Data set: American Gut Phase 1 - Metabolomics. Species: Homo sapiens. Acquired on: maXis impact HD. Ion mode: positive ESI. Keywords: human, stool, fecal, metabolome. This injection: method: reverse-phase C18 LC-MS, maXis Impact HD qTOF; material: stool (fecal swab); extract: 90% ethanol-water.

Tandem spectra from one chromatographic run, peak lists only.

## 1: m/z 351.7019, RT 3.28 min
# Product m/z | Height %
89.0590 | 100
133.0849 | 65
134.0892 | 5
144.0765 | 70
166.0893 | 67
175.0945 | 4
177.1104 | 28
188.1026 | 36
210.1155 | 13
221.1365 | 10
232.1282 | 5
283.1744 | 5

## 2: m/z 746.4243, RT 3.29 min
# Product m/z | Height %
381.1964 | 3
381.6976 | 3
746.4240 | 100

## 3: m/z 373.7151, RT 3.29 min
# Product m/z | Height %
89.0589 | 100
90.0628 | 6
133.0852 | 66
134.0887 | 7
144.0762 | 59
166.0893 | 62
177.1113 | 31
178.1152 | 4
188.1028 | 38
210.1161 | 19
221.1377 | 13
232.1288 | 9
254.1418 | 4

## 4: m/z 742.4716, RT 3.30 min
# Product m/z | Height %
89.0590 | 22
133.0852 | 24
177.1116 | 10
381.1960 | 11
381.6972 | 4
723.4387 | 21
724.4404 | 8
740.4648 | 100
742.4717 | 10

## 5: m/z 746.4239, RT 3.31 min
# Product m/z | Height %
381.1963 | 5
381.6973 | 3
743.4714 | 1
746.4241 | 100

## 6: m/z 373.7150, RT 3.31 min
# Product m/z | Height %
89.0590 | 100
90.0628 | 5
133.0849 | 66
134.0886 | 8
144.0765 | 57
166.0897 | 62
177.1121 | 34
178.1154 | 4
188.1029 | 37
210.1154 | 17
221.1379 | 9
232.1282 | 8
254.1422 | 4

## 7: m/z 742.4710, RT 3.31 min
# Product m/z | Height %
89.0590 | 24
133.0850 | 24
177.1111 | 9
381.1959 | 11
381.6968 | 4
723.4385 | 22
724.4413 | 8
740.4650 | 100
742.4709 | 10

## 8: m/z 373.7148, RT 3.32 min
# Product m/z | Height %
87.0436 | 4
89.0589 | 100
90.0617 | 6
133.0850 | 65
134.0882 | 7
144.0762 | 68
166.0895 | 69
177.1116 | 33
178.1152 | 4
188.1020 | 38
210.1166 | 20
221.1358 | 10
232.1289 | 10

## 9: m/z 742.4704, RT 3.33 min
# Product m/z | Height %
89.0591 | 21
133.0850 | 23
177.1109 | 8
381.1956 | 4
723.4380 | 21
724.4424 | 8
740.4644 | 100
742.4705 | 10

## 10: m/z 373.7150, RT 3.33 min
# Product m/z | Height %
89.0590 | 100
90.0629 | 6
133.0850 | 53
134.0884 | 7
144.0763 | 54
166.0898 | 52
177.1109 | 27
188.1030 | 29
210.1157 | 15
221.1384 | 12
232.1270 | 6

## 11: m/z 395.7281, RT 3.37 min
# Product m/z | Height %
87.0435 | 4
89.0590 | 100
90.0619 | 6
133.0851 | 74
134.0883 | 8
144.0763 | 56
155.0988 | 4
166.0895 | 55
177.1113 | 33
178.1148 | 5
188.1022 | 43
210.1152 | 23
221.1376 | 13
232.1298 | 10
254.1408 | 5
395.7280 | 4

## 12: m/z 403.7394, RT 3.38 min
# Product m/z | Height %
80.0538 | 7
87.0421 | 6
89.0591 | 100
133.0849 | 82
144.0766 | 30
155.0983 | 11
166.0896 | 36
177.1113 | 47
188.1028 | 36
199.1236 | 9
207.0540 | 8
210.1159 | 24
221.1380 | 15
232.1301 | 20
233.0692 | 6
243.1518 | 6
254.1414 | 11
381.1968 | 8
384.2372 | 11
384.7372 | 7
395.2269 | 55
395.7301 | 14

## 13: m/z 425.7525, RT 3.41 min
# Product m/z | Height %
89.0588 | 100
133.0849 | 84
134.0894 | 7
144.0766 | 32
155.0984 | 6
166.0897 | 43
177.1109 | 46
188.1024 | 44
199.1255 | 7
210.1155 | 30
221.1377 | 13
232.1291 | 27
233.0697 | 6
254.1415 | 20
265.1661 | 8
276.1542 | 8
406.2499 | 19
406.7502 | 13
414.7612 | 8
417.2404 | 70
417.7419 | 27
418.2445 | 7

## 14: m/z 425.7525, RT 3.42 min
# Product m/z | Height %
89.0586 | 100
133.0850 | 86
134.0883 | 7
144.0768 | 30
155.0985 | 8
166.0894 | 49
177.1112 | 50
188.1031 | 47
199.1252 | 9
210.1158 | 36
221.1372 | 21
232.1284 | 31
243.1507 | 7
254.1420 | 20
265.1646 | 8
276.1546 | 10
406.2494 | 18
406.7494 | 13
414.7615 | 7
417.2400 | 61
417.7423 | 22
418.2431 | 8

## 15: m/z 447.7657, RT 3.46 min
# Product m/z | Height %
87.0447 | 8
89.0588 | 100
133.0850 | 96
134.0899 | 7
144.0763 | 28
166.0897 | 42
177.1119 | 46
188.1032 | 31
199.1244 | 9
210.1162 | 34
221.1371 | 23
232.1286 | 23
243.1510 | 9
254.1433 | 16
265.1652 | 7
276.1567 | 10
428.2643 | 19
428.7625 | 7
436.7769 | 10
439.2543 | 68
439.7541 | 24
440.2575 | 7

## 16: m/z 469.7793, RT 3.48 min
# Product m/z | Height %
89.0588 | 100
133.0848 | 82
134.0884 | 5
144.0761 | 19
166.0897 | 27
177.1114 | 48
188.1024 | 29
199.1244 | 7
210.1155 | 28
221.1368 | 18
232.1288 | 21
243.1505 | 5
254.1426 | 21
265.1625 | 6
276.1571 | 14
450.2744 | 18
450.7784 | 7
458.7863 | 19
459.2882 | 8
461.2664 | 59
461.7695 | 27
462.2668 | 5

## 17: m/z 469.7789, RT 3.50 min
# Product m/z | Height %
89.0589 | 100
133.0848 | 84
134.0898 | 7
144.0765 | 22
166.0897 | 29
177.1118 | 45
188.1030 | 34
199.1242 | 8
210.1151 | 30
221.1373 | 24
232.1296 | 23
243.1475 | 8
254.1438 | 20
265.1635 | 9
276.1537 | 10
450.2749 | 17
450.7784 | 8
458.7877 | 23
459.2903 | 7
461.2658 | 57
461.7662 | 34
462.2721 | 8

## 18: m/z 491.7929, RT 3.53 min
# Product m/z | Height %
89.0589 | 100
133.0850 | 91
144.0767 | 26
166.0914 | 26
177.1119 | 53
178.1138 | 9
188.1025 | 39
199.1238 | 10
210.1160 | 28
221.1373 | 21
232.1290 | 30
243.1527 | 7
254.1440 | 22
265.1654 | 9
276.1551 | 15
472.2884 | 16
472.7892 | 9
480.8042 | 20
481.3022 | 9
483.2791 | 70
483.7821 | 32
484.2818 | 15

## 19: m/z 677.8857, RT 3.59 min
# Product m/z | Height %
87.0426 | 14
89.0587 | 91
133.0853 | 100
155.0685 | 9
177.1115 | 45
221.1365 | 14
239.1472 | 11
283.1758 | 11
305.1565 | 10
349.1843 | 9
375.2022 | 9
393.2107 | 10
437.2361 | 13
481.2609 | 11
525.2850 | 12
569.3154 | 9
666.3746 | 48
666.8778 | 40
667.3815 | 16
674.3597 | 27
674.8736 | 44
675.3845 | 32

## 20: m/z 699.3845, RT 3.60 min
# Product m/z | Height %
87.0427 | 4
89.0587 | 19
133.0853 | 18
177.1109 | 8
221.1352 | 2
261.1297 | 3
305.1542 | 3
327.1997 | 3
349.1826 | 4
393.2092 | 5
437.2334 | 7
481.2621 | 8
525.2887 | 5
688.3893 | 32
688.8906 | 19
689.3919 | 7
689.8964 | 2
696.3705 | 26
696.4398 | 3
696.8898 | 35
697.3976 | 21
699.3802 | 100

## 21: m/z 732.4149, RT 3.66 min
# Product m/z | Height %
87.0424 | 9
89.0588 | 86
133.0847 | 100
134.0888 | 9
137.0586 | 10
177.1113 | 44
221.1363 | 16
239.1486 | 13
265.1612 | 9
283.1728 | 9
349.1816 | 12
393.2082 | 12
437.2357 | 15
463.2571 | 8
481.2598 | 20
525.2875 | 10
569.3202 | 10
721.4269 | 33
721.9258 | 20
729.9360 | 46
730.4387 | 40
732.4141 | 82

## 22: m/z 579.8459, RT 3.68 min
# Product m/z | Height %
89.0592 | 50
133.0852 | 64
144.0780 | 9
149.0218 | 14
166.0884 | 13
177.1116 | 28
188.1019 | 20
193.0497 | 100
194.0515 | 15
210.1141 | 7
254.1431 | 12
276.1543 | 8
563.2702 | 36
564.2773 | 10
568.8549 | 19
569.3593 | 27
571.3339 | 43
571.8405 | 22
572.3329 | 14
577.3673 | 16
577.8705 | 15
579.8440 | 59

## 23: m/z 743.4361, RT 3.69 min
# Product m/z | Height %
87.0425 | 16
89.0590 | 72
131.0692 | 11
133.0848 | 100
175.0961 | 9
177.1107 | 50
221.1383 | 13
239.1482 | 12
283.1739 | 14
287.1472 | 8
327.2004 | 21
371.2258 | 12
415.2515 | 11
437.2346 | 8
525.2841 | 9
732.4150 | 40
732.9166 | 26
733.4144 | 15
740.3959 | 29
740.9237 | 70
741.4266 | 44
741.9283 | 21

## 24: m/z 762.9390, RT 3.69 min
# Product m/z | Height %
87.0425 | 11
89.0591 | 51
133.0852 | 55
177.1112 | 27
221.1381 | 8
283.1737 | 7
305.1555 | 10
349.1840 | 9
393.2113 | 11
437.2354 | 16
481.2625 | 18
525.2887 | 14
569.3131 | 9
751.9500 | 31
752.4521 | 21
752.9515 | 15
754.4279 | 42
754.9282 | 31
755.4307 | 21
760.4609 | 25
760.9658 | 12
762.9390 | 100

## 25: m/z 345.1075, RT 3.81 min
# Product m/z | Height %
133.0866 | 5
184.1009 | 4
195.0913 | 5
197.0698 | 5
198.1192 | 4
199.1235 | 24
223.0863 | 5
225.1009 | 10
241.0906 | 5
243.1134 | 31
244.1149 | 5
251.0783 | 10
252.0837 | 6
269.0896 | 8
287.1065 | 13
288.1015 | 9
301.1166 | 6
311.2335 | 3
325.0731 | 5
326.0670 | 4
327.0706 | 4
345.1080 | 100

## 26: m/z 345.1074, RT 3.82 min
# Product m/z | Height %
89.0620 | 4
182.0381 | 4
182.0946 | 8
185.0972 | 4
197.0708 | 4
197.0887 | 4
199.1211 | 37
200.1233 | 10
225.0983 | 9
226.0981 | 6
241.0925 | 4
243.1123 | 29
244.1172 | 5
251.0809 | 23
251.1757 | 4
261.0605 | 4
269.0928 | 13
287.1009 | 38
288.1128 | 5
301.1189 | 13
327.2084 | 6
345.1074 | 100

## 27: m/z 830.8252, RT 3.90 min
# Product m/z | Height %
89.0588 | 100
133.0850 | 99
177.1113 | 68
221.1362 | 16
283.1674 | 26
305.1619 | 21
327.1978 | 14
349.1833 | 23
371.2253 | 34
393.2121 | 35
415.2562 | 15
437.2328 | 43
481.2609 | 46
503.3067 | 18
525.2889 | 41
526.2939 | 24
569.3151 | 15
613.3383 | 29
823.1392 | 15
827.4441 | 15
828.8242 | 18
829.1589 | 17

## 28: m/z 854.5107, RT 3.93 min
# Product m/z | Height %
87.0446 | 22
89.0594 | 51
133.0852 | 100
177.1102 | 42
221.1376 | 24
239.1496 | 9
283.1735 | 31
327.2019 | 21
349.1814 | 12
371.2260 | 18
372.2309 | 8
393.2071 | 10
415.2545 | 28
437.2352 | 15
459.2825 | 26
481.2583 | 15
503.3004 | 16
525.2877 | 9
569.3132 | 8
613.3419 | 9
850.4153 | 11
852.4791 | 12

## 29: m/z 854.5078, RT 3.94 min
# Product m/z | Height %
87.0426 | 29
89.0591 | 94
113.0580 | 10
133.0846 | 100
175.0955 | 16
177.1124 | 45
178.1167 | 11
265.1665 | 12
283.1720 | 18
309.1849 | 20
327.1989 | 15
371.2301 | 16
393.2178 | 16
415.2525 | 20
437.2388 | 12
460.2866 | 14
481.2620 | 20
503.2982 | 14
525.2856 | 19
569.3149 | 12
591.3575 | 13
852.8339 | 11

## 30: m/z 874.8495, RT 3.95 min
# Product m/z | Height %
89.0588 | 100
133.0843 | 80
177.1121 | 52
261.1251 | 11
305.1502 | 15
327.2008 | 15
371.2179 | 14
388.2497 | 17
393.2050 | 31
415.2552 | 19
437.2367 | 14
476.3078 | 15
481.2643 | 33
503.3083 | 18
525.2886 | 40
526.2895 | 23
569.3096 | 44
613.3350 | 11
657.3702 | 12
701.3934 | 11
873.1864 | 15
874.8392 | 15

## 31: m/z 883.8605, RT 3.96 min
# Product m/z | Height %
87.0433 | 22
89.0580 | 73
131.0694 | 20
133.0846 | 100
175.0937 | 12
177.1102 | 56
221.1369 | 10
265.1561 | 11
283.1744 | 16
309.1905 | 17
371.2250 | 35
393.2108 | 12
415.2525 | 35
432.2878 | 11
437.2356 | 25
459.2791 | 14
460.2857 | 11
481.2654 | 13
489.2580 | 13
503.3058 | 30
548.3298 | 10
569.3133 | 22

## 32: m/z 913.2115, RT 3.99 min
# Product m/z | Height %
87.0434 | 19
89.0581 | 50
133.0853 | 100
155.0719 | 11
175.0940 | 20
177.1087 | 36
221.1379 | 44
235.1120 | 16
288.1508 | 12
327.1994 | 28
371.2237 | 16
415.2498 | 30
459.2876 | 21
503.3085 | 40
569.3016 | 13
613.3356 | 34
657.3743 | 24
727.4042 | 11
776.4595 | 12
831.9895 | 11
909.8302 | 15
911.4545 | 18

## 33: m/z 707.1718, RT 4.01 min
# Product m/z | Height %
87.0421 | 17
89.0593 | 100
103.0438 | 10
113.0590 | 12
124.0812 | 9
133.0846 | 60
175.0966 | 13
177.1112 | 42
178.1217 | 9
221.1413 | 18
239.1448 | 9
309.1909 | 17
371.2258 | 18
426.2433 | 9
459.2881 | 17
503.3117 | 14
551.5410 | 9
591.3536 | 11
622.4078 | 9
657.3678 | 11
703.3703 | 9
705.3439 | 10

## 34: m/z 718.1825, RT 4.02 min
# Product m/z | Height %
87.0445 | 9
89.0582 | 100
90.0621 | 17
113.0608 | 9
133.0849 | 67
134.0864 | 9
144.0774 | 15
177.1129 | 49
265.1666 | 16
309.1881 | 17
351.9808 | 9
371.2359 | 11
459.2909 | 10
481.2563 | 14
547.3157 | 11
548.3394 | 13
553.5750 | 9
569.3148 | 16
591.3483 | 19
657.3807 | 13
699.0789 | 9
715.6562 | 18

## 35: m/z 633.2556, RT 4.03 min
# Product m/z | Height %
89.0578 | 9
133.0854 | 18
179.1052 | 6
225.0993 | 7
227.0913 | 6
241.0975 | 9
252.1010 | 6
253.1014 | 8
270.1160 | 25
271.1097 | 36
272.1089 | 9
285.1198 | 7
299.1378 | 7
331.1290 | 6
345.1432 | 100
346.1264 | 12
347.1255 | 9
527.2029 | 7
616.2229 | 9
631.2804 | 8
631.3210 | 8
633.2551 | 68

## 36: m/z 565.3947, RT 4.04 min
# Product m/z | Height %
89.0592 | 11
131.0688 | 4
133.0831 | 12
155.0966 | 3
175.1195 | 5
177.1152 | 5
221.1353 | 4
241.1337 | 3
287.1479 | 3
299.1400 | 3
356.8049 | 2
365.6584 | 2
380.6972 | 4
494.3346 | 2
497.0415 | 3
547.3331 | 20
548.3322 | 3
548.3933 | 2
549.3876 | 3
561.9957 | 2
563.3790 | 3
565.3967 | 100

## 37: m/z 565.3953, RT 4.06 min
# Product m/z | Height %
80.0558 | 7
89.0593 | 9
102.0645 | 4
111.0796 | 3
133.0846 | 4
155.0731 | 4
158.0886 | 5
175.1151 | 6
179.1405 | 3
184.0743 | 3
209.1282 | 3
229.1582 | 3
257.1376 | 3
262.1348 | 3
299.1374 | 6
302.1116 | 3
315.1350 | 5
326.6505 | 3
481.1054 | 4
547.3346 | 12
563.3621 | 4
565.3959 | 100

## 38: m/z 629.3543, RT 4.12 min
# Product m/z | Height %
89.0585 | 8
133.0831 | 7
158.0885 | 5
175.1199 | 8
177.1106 | 12
194.0992 | 4
227.1147 | 4
253.0731 | 5
285.1664 | 5
327.1693 | 5
331.9442 | 4
393.2149 | 6
406.8511 | 5
446.2007 | 4
467.4044 | 5
531.3908 | 100
532.3974 | 15
533.4019 | 4
550.4057 | 7
592.0395 | 4
626.3364 | 7
627.3240 | 6

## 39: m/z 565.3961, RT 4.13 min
# Product m/z | Height %
87.0446 | 2
89.0613 | 3
133.0849 | 10
149.0576 | 2
158.0903 | 5
175.0942 | 2
239.1785 | 2
265.1655 | 2
271.1403 | 2
337.2469 | 3
343.0371 | 2
418.1915 | 2
488.2584 | 2
527.2117 | 2
530.3799 | 2
547.3304 | 11
547.3981 | 3
548.3799 | 2
554.2576 | 1
563.2661 | 1
563.3184 | 2
565.3959 | 100

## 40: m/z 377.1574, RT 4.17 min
# Product m/z | Height %
84.0793 | 11
96.0199 | 11
137.0940 | 8
139.0279 | 10
144.0023 | 8
167.0154 | 11
181.0070 | 10
188.0790 | 8
192.0836 | 8
197.0754 | 13
199.0173 | 50
200.0274 | 11
205.1100 | 7
217.0303 | 8
257.1502 | 8
267.1673 | 12
277.0945 | 11
291.0358 | 8
301.1776 | 8
305.2169 | 9
342.2046 | 12
377.1564 | 100

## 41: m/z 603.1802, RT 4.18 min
# Product m/z | Height %
299.1374 | 10
301.0815 | 8
344.1353 | 4
345.1334 | 6
424.1385 | 5
427.1478 | 100
428.1490 | 19
603.1786 | 68

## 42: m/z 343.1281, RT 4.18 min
# Product m/z | Height %
168.0795 | 10
169.0741 | 5
183.0990 | 8
196.0790 | 6
208.0725 | 4
209.0817 | 6
210.0887 | 7
211.0885 | 6
212.0670 | 6
227.0902 | 9
236.0699 | 6
253.0696 | 12
254.0802 | 22
255.0888 | 66
256.0843 | 11
283.0576 | 17
284.0742 | 15
287.0848 | 5
301.0804 | 100
302.0864 | 10
303.0869 | 5
343.1296 | 90

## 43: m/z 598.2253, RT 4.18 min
# Product m/z | Height %
254.0814 | 5
255.0863 | 7
299.1348 | 4
301.0805 | 42
302.0802 | 8
343.1281 | 100
344.1300 | 20
345.1063 | 17
405.1653 | 4
424.1403 | 9
427.1465 | 6

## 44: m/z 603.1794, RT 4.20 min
# Product m/z | Height %
299.1388 | 5
301.0793 | 11
343.1285 | 12
345.1101 | 4
385.1051 | 6
424.1375 | 10
427.1467 | 100
428.1544 | 15
429.1511 | 6
435.1107 | 6
512.1609 | 4
603.1768 | 90

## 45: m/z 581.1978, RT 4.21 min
# Product m/z | Height %
254.0816 | 4
255.0874 | 12
283.0713 | 4
284.0795 | 5
301.0810 | 56
302.0841 | 10
343.1277 | 100
344.1314 | 20
345.1075 | 24
346.1098 | 5

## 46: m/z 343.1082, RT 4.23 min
# Product m/z | Height %
178.0585 | 4
180.0612 | 4
183.0935 | 6
196.0743 | 7
222.0741 | 6
223.0866 | 7
253.0726 | 4
255.0548 | 7
267.0759 | 6
283.0535 | 100
284.0231 | 4
284.0575 | 10
301.0829 | 15
309.1435 | 4
327.2031 | 6

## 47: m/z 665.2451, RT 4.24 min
# Product m/z | Height %
87.0423 | 10
160.0775 | 14
177.1117 | 10
188.0709 | 18
205.0990 | 24
233.0927 | 28
269.0927 | 15
271.1152 | 10
315.0987 | 34
315.1327 | 74
316.1333 | 22
333.0387 | 11
333.0688 | 13
333.1072 | 100
342.1149 | 9
371.2209 | 10
443.1466 | 18
461.1596 | 26
529.2078 | 22
629.2352 | 12
641.1694 | 9
647.2380 | 17

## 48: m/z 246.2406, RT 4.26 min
# Product m/z | Height %
86.9901 | 8
114.9584 | 6
116.0361 | 8
119.9521 | 5
124.0846 | 10
141.0570 | 6
204.9704 | 6
215.1170 | 10
217.1054 | 7
228.2335 | 20
229.2285 | 6
231.1437 | 7
246.2429 | 100

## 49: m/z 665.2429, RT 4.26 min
# Product m/z | Height %
163.0805 | 13
171.0575 | 17
187.0853 | 15
188.0700 | 20
197.1301 | 19
205.0994 | 14
206.1013 | 16
233.0890 | 33
255.0726 | 14
297.1238 | 16
299.1500 | 14
315.0960 | 20
315.1343 | 100
316.1102 | 17
333.1047 | 76
334.1079 | 13
361.7381 | 17
461.1422 | 16
529.2162 | 23
629.2415 | 15
636.8776 | 13
663.3035 | 17

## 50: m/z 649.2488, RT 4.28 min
# Product m/z | Height %
89.0581 | 17
133.0836 | 13
164.0916 | 13
173.0840 | 8
177.1107 | 16
187.0865 | 12
190.0857 | 11
220.0574 | 10
229.9720 | 9
255.1109 | 9
271.1147 | 10
299.1314 | 16
301.1147 | 15
347.1634 | 11
491.2390 | 8
496.1725 | 15
497.1599 | 27
614.2350 | 10
631.2422 | 100
632.2458 | 39
633.2382 | 13
649.2504 | 79

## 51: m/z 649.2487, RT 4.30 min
# Product m/z | Height %
89.0594 | 13
162.0551 | 10
190.0863 | 10
203.1211 | 10
224.1067 | 11
283.1061 | 12
297.1261 | 11
299.1390 | 13
323.1471 | 11
331.1384 | 10
349.1324 | 11
426.1459 | 10
442.7378 | 16
473.3127 | 13
478.1522 | 19
497.1760 | 12
506.2160 | 12
613.2316 | 27
631.2397 | 100
632.2512 | 42
633.2585 | 14
647.2671 | 17

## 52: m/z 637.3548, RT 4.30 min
# Product m/z | Height %
89.0570 | 19
168.1065 | 7
177.1101 | 8
199.1261 | 8
207.1011 | 7
221.1375 | 9
256.1428 | 8
268.1026 | 12
299.1339 | 11
303.1185 | 7
379.0241 | 8
385.3129 | 10
444.1973 | 7
461.3223 | 71
462.3259 | 56
466.1738 | 7
479.3374 | 11
544.2219 | 7
557.2766 | 7
630.6249 | 7
634.2631 | 11
637.3572 | 100

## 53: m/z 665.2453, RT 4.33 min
# Product m/z | Height %
187.0867 | 26
188.0682 | 25
205.0950 | 20
229.0972 | 11
233.0901 | 23
291.0988 | 21
315.0974 | 64
315.1341 | 100
316.1068 | 12
316.1386 | 19
333.1072 | 70
334.1116 | 25
425.1360 | 16
443.1389 | 19
461.1520 | 17
462.1444 | 10
511.1951 | 22
512.1987 | 11
529.2104 | 90
530.2148 | 18
629.2012 | 16
647.2399 | 22

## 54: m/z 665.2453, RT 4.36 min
# Product m/z | Height %
188.0697 | 39
241.0972 | 13
243.1127 | 14
269.0902 | 17
291.0945 | 15
315.0972 | 47
315.1338 | 100
316.0966 | 14
317.1459 | 15
333.1078 | 78
336.1396 | 16
425.1227 | 13
443.1443 | 41
461.1510 | 25
511.2004 | 28
512.2057 | 19
528.1966 | 23
529.2028 | 79
530.2056 | 27
629.2263 | 16
647.2292 | 18
665.2468 | 15

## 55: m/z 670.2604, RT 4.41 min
# Product m/z | Height %
254.0807 | 30
255.0893 | 5
269.0897 | 19
299.1109 | 5
335.1169 | 6
346.1496 | 7
372.1345 | 23
373.1303 | 10
390.1444 | 45
391.1581 | 10
432.1923 | 48
433.1883 | 11
434.1715 | 52
435.1680 | 11
436.1800 | 12
452.1859 | 7
494.2277 | 44
495.2332 | 14
530.2151 | 6
531.2158 | 10
667.2500 | 6
670.2609 | 100

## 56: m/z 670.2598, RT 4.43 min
# Product m/z | Height %
133.0865 | 11
178.0507 | 8
188.0678 | 8
254.0815 | 15
269.0898 | 22
317.1333 | 7
346.1574 | 7
372.1320 | 56
373.1410 | 8
390.1443 | 42
391.1520 | 17
432.1918 | 44
433.1908 | 22
434.1696 | 52
435.1698 | 11
452.1820 | 9
494.2302 | 33
513.2016 | 7
529.2021 | 8
531.2200 | 9
667.2571 | 10
670.2578 | 100

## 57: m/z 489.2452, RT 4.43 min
# Product m/z | Height %
160.0751 | 5
212.1255 | 5
315.1368 | 7
315.1987 | 5
317.2454 | 5
329.1693 | 12
335.2508 | 6
357.4319 | 5
373.1597 | 31
374.1613 | 8
409.2193 | 6
430.2703 | 7
447.2843 | 6
463.2336 | 8
470.1375 | 4
471.7658 | 5
478.5154 | 6
481.2069 | 5
481.2505 | 5
487.2684 | 6
487.7195 | 4
489.2451 | 100

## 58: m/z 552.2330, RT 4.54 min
# Product m/z | Height %
133.0922 | 6
161.1304 | 7
173.1386 | 6
196.0756 | 6
253.0948 | 8
260.9934 | 7
299.1378 | 9
395.2241 | 30
396.2238 | 8
413.2321 | 41
414.2343 | 11
431.2466 | 13
493.1915 | 29
493.4581 | 7
511.2053 | 25
512.2004 | 7
529.2144 | 100
530.2076 | 21
531.3984 | 7
547.2163 | 18
549.3973 | 33
550.4099 | 8

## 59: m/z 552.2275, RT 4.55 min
# Product m/z | Height %
228.0970 | 5
245.1376 | 5
395.1646 | 5
395.2273 | 35
396.2337 | 5
413.2380 | 31
414.2374 | 9
415.2416 | 8
431.2476 | 14
449.2715 | 7
453.2019 | 7
493.1858 | 19
494.2049 | 8
511.2043 | 31
512.2056 | 8
527.1998 | 5
529.2122 | 100
530.2167 | 20
530.7470 | 7
531.2221 | 12
549.3923 | 18
550.4017 | 14

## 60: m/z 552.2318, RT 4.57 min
# Product m/z | Height %
201.1639 | 6
249.1225 | 5
250.0895 | 5
251.1004 | 4
323.1556 | 6
348.6833 | 4
349.1812 | 5
395.2256 | 31
413.2353 | 46
414.2558 | 6
415.2356 | 7
431.2449 | 18
432.2628 | 6
446.7448 | 5
493.1902 | 9
511.2014 | 31
512.2028 | 16
529.2139 | 100
530.2205 | 18
531.2208 | 9
547.2336 | 8
550.4037 | 5

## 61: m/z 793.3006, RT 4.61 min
# Product m/z | Height %
89.0590 | 15
197.0607 | 9
228.1185 | 13
229.1034 | 13
241.1081 | 11
241.1343 | 16
243.2106 | 10
255.1097 | 14
279.1121 | 13
283.1010 | 26
283.1683 | 10
299.1320 | 45
417.1493 | 10
425.1310 | 10
475.1717 | 46
476.1830 | 14
516.6810 | 12
561.2747 | 10
602.0333 | 11
620.0104 | 10
743.2986 | 10
793.2923 | 100

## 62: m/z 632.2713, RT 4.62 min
# Product m/z | Height %
87.0437 | 13
124.0803 | 10
205.0978 | 8
225.0912 | 10
255.1160 | 16
279.1097 | 10
283.1070 | 13
286.1330 | 9
299.1369 | 100
300.1434 | 20
301.1176 | 11
301.1499 | 11
315.1320 | 9
316.1298 | 10
319.1221 | 13
366.1730 | 10
426.1739 | 8
459.3164 | 10
518.2270 | 9
575.3596 | 11
629.3563 | 11
632.2758 | 78

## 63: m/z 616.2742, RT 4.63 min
# Product m/z | Height %
133.0825 | 11
210.0904 | 13
212.9105 | 15
227.9259 | 15
229.9206 | 21
241.0934 | 11
245.9379 | 15
247.9299 | 13
253.1318 | 13
283.1066 | 12
288.9291 | 14
290.9268 | 12
299.1382 | 68
455.9871 | 19
475.9876 | 11
477.9922 | 16
529.2077 | 18
540.0130 | 13
613.2591 | 13
613.3436 | 100
614.2556 | 18
614.3497 | 36
